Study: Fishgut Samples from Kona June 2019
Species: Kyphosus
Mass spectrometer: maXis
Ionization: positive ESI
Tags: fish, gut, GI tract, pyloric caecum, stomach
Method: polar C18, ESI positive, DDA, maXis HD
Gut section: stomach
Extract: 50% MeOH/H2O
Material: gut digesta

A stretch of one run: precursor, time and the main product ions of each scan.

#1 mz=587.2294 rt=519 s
587.230 (999), 544.252 (90), 543.238 (101), 527.210 (108), 513.227 (85), 511.211 (132), 485.234 (82), 484.226 (106), 483.219 (118), 184.889 (103)

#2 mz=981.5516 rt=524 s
981.556 (999), 680.332 (55), 679.323 (114)

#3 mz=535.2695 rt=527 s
535.270 (999), 533.254 (46), 507.287 (47), 447.218 (45), 435.253 (50), 264.270 (44)

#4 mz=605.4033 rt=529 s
605.403 (999), 603.392 (38), 349.161 (90), 313.277 (43), 294.141 (124), 293.138 (683), 184.070 (40)

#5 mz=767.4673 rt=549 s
767.469 (999), 544.375 (44), 543.364 (76), 519.296 (111), 491.260 (61), 490.248 (77), 489.244 (136), 333.243 (44), 193.082 (35), 184.075 (56)

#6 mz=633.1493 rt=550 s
633.151 (999), 282.277 (36), 184.074 (42), 145.053 (47)

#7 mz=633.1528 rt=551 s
633.150 (999), 357.069 (69), 347.099 (39), 184.887 (32), 164.919 (39)

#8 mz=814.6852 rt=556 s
796.665 (65), 634.612 (113), 617.610 (72), 616.600 (192), 282.281 (62), 265.273 (79), 264.270 (432), 252.270 (134), 185.075 (63), 184.074 (999)

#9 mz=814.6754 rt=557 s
796.671 (81), 634.614 (95), 617.609 (160), 616.601 (216), 604.605 (88), 282.280 (80), 265.273 (136), 264.270 (682), 252.268 (91), 184.073 (999)

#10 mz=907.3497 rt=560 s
907.351 (999), 837.667 (5), 836.661 (9), 515.198 (9), 446.715 (5)

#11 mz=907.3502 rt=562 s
907.349 (999), 837.667 (29), 836.663 (31), 347.095 (15)

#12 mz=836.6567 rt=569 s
836.660 (999), 822.657 (16), 778.607 (15), 770.487 (26), 769.484 (50), 671.635 (25), 660.632 (16), 642.621 (17), 264.273 (51), 184.076 (67)

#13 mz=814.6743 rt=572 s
796.661 (100), 635.618 (110), 634.613 (217), 617.605 (150), 616.604 (357), 282.278 (111), 265.270 (181), 264.270 (999), 252.268 (180), 184.073 (432)

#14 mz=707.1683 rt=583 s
707.170 (999), 705.616 (34), 705.488 (29), 704.608 (69), 356.070 (31), 355.067 (31), 287.008 (32), 225.057 (26), 185.076 (26), 184.075 (96)

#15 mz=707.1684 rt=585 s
707.170 (999), 705.618 (72), 704.618 (94), 355.070 (63), 216.921 (50), 190.904 (36), 184.074 (326)

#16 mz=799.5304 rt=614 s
799.532 (999), 543.293 (75), 498.315 (104), 497.303 (161), 264.268 (225), 226.957 (100), 216.923 (69), 184.074 (53), 90.976 (50), 80.948 (96)

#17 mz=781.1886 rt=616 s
781.187 (999), 779.493 (49), 716.602 (57), 342.774 (55), 284.816 (53), 216.925 (101), 197.077 (51), 184.889 (47)

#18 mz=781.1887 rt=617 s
781.187 (999), 716.621 (59), 356.067 (60), 355.076 (43), 352.801 (38), 342.777 (60), 300.068 (35), 216.924 (46)

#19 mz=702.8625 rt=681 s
362.930 (161), 294.941 (98), 227.957 (76), 226.952 (999), 216.924 (36), 162.048 (36), 158.965 (266), 90.975 (41)

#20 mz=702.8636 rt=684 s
362.927 (122), 294.940 (53), 227.957 (43), 226.952 (999), 200.951 (32), 158.964 (314), 123.043 (35), 90.978 (69)

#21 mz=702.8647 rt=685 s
430.911 (80), 362.928 (150), 294.942 (44), 227.954 (34), 226.952 (999), 200.953 (29), 181.084 (28), 162.049 (27), 158.965 (266), 90.977 (59)

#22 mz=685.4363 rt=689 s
685.436 (999), 226.953 (6)

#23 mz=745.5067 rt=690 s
685.432 (94), 226.952 (104), 200.953 (80), 158.964 (111), 132.984 (31), 90.976 (31), 84.064 (30), 83.061 (999)

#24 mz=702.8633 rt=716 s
700.625 (27), 430.915 (86), 362.928 (129), 298.029 (32), 294.940 (74), 227.954 (32), 226.953 (999), 159.966 (25), 158.964 (239), 90.976 (68)

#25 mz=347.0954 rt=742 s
347.168 (52), 347.095 (999)

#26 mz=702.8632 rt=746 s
498.902 (14), 430.913 (88), 363.931 (12), 362.927 (169), 294.940 (57), 228.956 (14), 227.955 (38), 226.952 (999), 158.964 (218), 90.977 (61)

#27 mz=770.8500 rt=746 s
498.902 (26), 431.919 (14), 430.915 (167), 363.930 (16), 362.927 (232), 294.939 (62), 227.956 (36), 226.952 (999), 158.964 (156), 90.977 (50)

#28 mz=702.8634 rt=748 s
430.914 (56), 362.926 (168), 294.940 (54), 227.954 (34), 226.952 (999), 184.075 (20), 158.964 (232), 90.977 (73)

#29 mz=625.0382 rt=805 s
623.032 (170), 622.029 (999), 558.017 (36), 540.006 (117), 477.989 (42), 475.994 (25), 455.988 (20), 415.973 (16), 413.978 (16), 393.971 (25)

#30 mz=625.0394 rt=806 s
623.031 (173), 622.028 (999), 558.017 (39), 540.006 (115), 477.990 (42), 475.993 (23), 455.989 (23), 415.974 (16), 413.978 (16), 393.970 (26)

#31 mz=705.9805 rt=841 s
705.979 (222), 645.008 (133), 644.007 (999), 622.032 (129), 602.031 (94)
